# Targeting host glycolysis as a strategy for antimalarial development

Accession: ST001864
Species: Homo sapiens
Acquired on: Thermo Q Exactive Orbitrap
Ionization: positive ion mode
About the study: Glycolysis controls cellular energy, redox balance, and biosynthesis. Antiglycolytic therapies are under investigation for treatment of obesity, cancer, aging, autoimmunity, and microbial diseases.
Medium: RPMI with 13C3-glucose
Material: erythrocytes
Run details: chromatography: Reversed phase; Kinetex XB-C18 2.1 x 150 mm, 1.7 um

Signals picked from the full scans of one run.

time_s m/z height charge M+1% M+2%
67 487.033 5.2e5 - - -
67 440.964 5.1e5 - - -
67 482.941 4.9e5 - - -
67 357.003 4.8e5 - - -
67 372.977 4.8e5 - - -
67 847.049 4.5e5 - - -
67 702.877 4.5e5 - - -
67 299.044 5.9e7 1 8 9
67 315.018 4.3e7 1 8 17
67 283.070 1.8e7 1 9 5
67 383.005 8.0e6 1 9 17
67 367.032 6.9e6 1 10 9
67 351.058 3.2e6 1 8 -
67 239.162 1.6e6 - - -
67 643.086 1.3e6 1 24 23
67 627.112 1.3e6 1 17 -
67 711.074 1.0e6 1 18 -
67 659.060 7.4e5 - - -
67 727.047 7.1e5 - - -
67 695.100 6.2e5 - - -
67 795.035 5.4e5 - - -
67 213.075 5.0e5 - - -
67 611.138 4.9e5 - - -
67 110.072 4.3e5 - - -
67 192.015 4.2e5 - - -
67 863.022 3.8e5 - - -
68 261.088 2.1e8 1 8 4
68 575.099 5.1e6 1 20 22
68 170.033 3.6e6 - - -
68 591.073 2.3e6 1 23 -
68 207.014 2.1e6 - - -
68 90.056 1.9e6 - - -
68 543.151 1.4e6 1 18 -
68 222.988 1.4e6 - - -
68 191.041 1.0e6 - - -
68 281.056 9.0e5 - - -
68 255.136 6.3e5 - - -
68 803.232 4.2e5 - - -
68 152.022 4.1e5 - - -
69 277.062 3.3e8 1 8 9
